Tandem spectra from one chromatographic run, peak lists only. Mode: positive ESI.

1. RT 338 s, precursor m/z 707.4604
[179.1155, 0.808]
[208.0712, 0.551]
[301.1341, 0.564]
[316.1125, 0.474]
[335.1938, 0.654]
[393.3095, 0.487]
[394.1468, 0.564]
[410.7727, 0.474]
[417.1183, 0.526]
[425.9450, 0.718]
[438.2018, 0.808]
[438.3256, 0.590]
[459.2752, 0.577]
[472.1219, 0.564]
[479.9255, 0.590]
[600.9218, 0.628]
[642.7267, 0.590]
[649.5416, 0.500]
[650.4094, 0.551]
[661.4033, 0.487]
[661.4711, 0.680]
[662.4595, 1.000]

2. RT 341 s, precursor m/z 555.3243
[117.0723, 0.373]
[117.9548, 0.248]
[134.0900, 0.224]
[135.0043, 0.236]
[177.0253, 0.342]
[223.0930, 0.199]
[233.0941, 0.609]
[250.9223, 0.280]
[286.0780, 0.230]
[287.9731, 0.255]
[289.1516, 1.000]
[301.1756, 0.224]
[307.0868, 0.199]
[307.2158, 0.217]
[326.8073, 0.230]
[348.9723, 0.323]
[396.3826, 0.280]
[440.0137, 0.286]
[444.1358, 0.186]
[463.3021, 0.211]
[491.9650, 0.186]
[511.3069, 0.224]

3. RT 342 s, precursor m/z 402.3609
[60.9749, 0.100]
[99.0382, 0.103]
[118.0889, 0.137]
[133.1077, 0.122]
[158.9731, 0.161]
[164.9610, 0.237]
[188.0686, 0.137]
[205.9035, 0.155]
[211.9709, 0.140]
[219.1154, 0.143]
[232.2191, 0.109]
[234.1461, 0.125]
[241.9273, 0.134]
[260.0687, 0.115]
[283.2586, 1.000]
[284.2645, 0.480]
[285.2656, 0.122]
[318.9713, 0.109]
[322.1072, 0.125]
[331.0308, 0.106]
[349.0057, 0.143]
[359.1552, 0.115]

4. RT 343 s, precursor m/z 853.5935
[107.9702, 0.667]
[135.1130, 0.697]
[151.0781, 0.576]
[161.1007, 0.727]
[173.9929, 0.546]
[201.1332, 1.000]
[212.0869, 0.758]
[336.9087, 0.773]
[390.8464, 0.652]
[406.1066, 0.591]
[430.1205, 0.576]
[430.1342, 0.561]
[431.1437, 0.561]
[433.1061, 0.561]
[433.2760, 0.500]
[445.3824, 0.606]
[585.8338, 0.500]
[620.8102, 0.530]
[644.6810, 0.652]
[653.1127, 0.530]
[666.4203, 0.606]
[692.7413, 0.561]

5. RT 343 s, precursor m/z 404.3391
[45.0074, 0.086]
[95.0813, 0.099]
[120.0806, 0.091]
[131.0445, 0.127]
[169.0792, 0.086]
[173.0727, 0.099]
[177.0836, 0.121]
[190.9208, 0.095]
[196.8991, 0.108]
[237.1618, 0.108]
[239.1338, 0.110]
[242.8663, 0.091]
[246.0936, 0.108]
[247.1908, 0.089]
[254.1582, 0.190]
[259.0875, 0.102]
[283.2601, 1.000]
[284.2723, 0.566]
[285.2604, 0.097]
[325.8438, 0.106]
[343.8343, 0.084]
[363.1648, 0.093]

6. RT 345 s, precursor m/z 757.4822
[125.0603, 0.125]
[176.0228, 0.139]
[214.1176, 0.162]
[224.9995, 0.129]
[236.7816, 0.152]
[251.8309, 0.152]
[285.1829, 0.142]
[337.2299, 0.119]
[396.1920, 0.135]
[399.1768, 0.119]
[401.3551, 0.139]
[405.2162, 0.119]
[426.8159, 0.122]
[463.2331, 0.139]
[464.0388, 0.139]
[471.2267, 0.139]
[497.1743, 0.122]
[542.1000, 0.165]
[562.8334, 0.119]
[593.9982, 0.142]
[617.6199, 0.119]
[757.4709, 1.000]

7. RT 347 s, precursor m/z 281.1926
[51.9257, 0.209]
[62.9047, 0.222]
[93.0024, 0.209]
[98.9731, 0.417]
[105.0709, 1.000]
[106.0727, 0.222]
[114.1404, 0.230]
[115.0516, 0.309]
[119.0869, 0.474]
[131.0480, 0.439]
[135.0810, 0.226]
[143.0959, 0.217]
[147.0778, 0.361]
[147.1168, 0.565]
[158.0682, 0.317]
[170.1002, 0.222]
[187.1071, 0.217]
[188.1175, 0.230]
[195.0876, 0.213]
[210.1432, 0.244]
[220.1210, 0.213]
[223.1057, 0.222]

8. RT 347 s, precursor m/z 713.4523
[152.0483, 0.625]
[156.0726, 0.813]
[172.0606, 0.859]
[186.1001, 0.687]
[200.0947, 0.844]
[200.1237, 0.687]
[215.0944, 0.687]
[243.1173, 0.657]
[317.0968, 0.875]
[331.2115, 0.641]
[344.1808, 0.672]
[352.0237, 0.750]
[376.0632, 0.641]
[381.1995, 1.000]
[382.1997, 0.625]
[388.1238, 0.781]
[410.2763, 0.766]
[454.1704, 0.766]
[472.9089, 0.687]
[592.0933, 0.672]
[600.5114, 0.657]
[634.3168, 0.797]

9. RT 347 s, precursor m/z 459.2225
[91.0567, 0.319]
[98.9687, 0.336]
[114.9456, 0.311]
[133.0646, 0.563]
[147.1166, 0.294]
[161.1283, 0.353]
[165.1296, 0.277]
[183.0903, 0.353]
[216.0296, 0.294]
[223.1880, 0.294]
[242.1872, 0.344]
[270.1664, 0.378]
[279.0783, 0.269]
[299.0547, 0.496]
[330.1980, 0.386]
[373.1778, 0.277]
[379.8010, 0.294]
[381.1992, 1.000]
[382.1980, 0.311]
[398.2548, 0.286]
[413.1154, 0.328]
[441.0869, 0.294]

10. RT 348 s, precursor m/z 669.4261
[133.1191, 0.715]
[199.1199, 0.786]
[214.1177, 0.803]
[228.1123, 0.732]
[246.2370, 0.732]
[290.1319, 0.840]
[297.1681, 0.840]
[309.1619, 0.715]
[348.1694, 0.929]
[352.1770, 1.000]
[405.2285, 0.732]
[419.2096, 0.893]
[419.2254, 0.768]
[421.2094, 0.732]
[439.7671, 0.732]
[460.8546, 0.732]
[461.1576, 0.947]
[504.1756, 0.803]
[510.7397, 0.911]
[549.0879, 0.768]
[571.8412, 0.750]
[607.3204, 0.803]

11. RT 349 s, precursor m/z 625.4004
[113.0542, 0.814]
[127.0335, 0.763]
[142.0538, 0.729]
[154.9632, 0.831]
[194.8681, 0.712]
[200.1041, 0.678]
[288.7807, 0.661]
[292.0334, 0.746]
[305.0390, 0.644]
[352.9431, 1.000]
[362.8345, 0.712]
[370.7518, 0.644]
[387.8299, 0.661]
[402.9038, 0.661]
[407.1823, 0.712]
[437.2870, 0.695]
[461.3972, 0.916]
[495.3831, 0.729]
[571.0941, 0.712]
[577.7104, 0.729]
[616.2704, 0.797]
[622.4102, 0.746]

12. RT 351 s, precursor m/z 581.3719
[95.0483, 0.110]
[135.0575, 0.089]
[156.0679, 0.120]
[201.0430, 0.115]
[216.0094, 0.110]
[230.1371, 0.098]
[232.0949, 0.134]
[262.0788, 0.101]
[303.1201, 0.103]
[312.0914, 0.115]
[319.1563, 0.096]
[328.9627, 0.127]
[369.3127, 0.098]
[370.4304, 0.106]
[379.0960, 0.125]
[395.1158, 0.115]
[395.4205, 0.120]
[405.2690, 0.094]
[431.3890, 0.132]
[511.1497, 0.117]
[578.6684, 0.108]
[581.3643, 1.000]

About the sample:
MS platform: maXis
Preparation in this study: Stock compounds (10 mM DMSO) pooled per row into methanol, diluted to 10 µM; Kinetex C18 column, 7 min water-acetonitrile gradient with 0.1% formic acid; Bruker maXis qTOF, positive ESI, data-dependent MS/MS.
Extract: methanol
Dose: 10 µM
Run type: standard
Project: NIH Pharmacologically Active Library
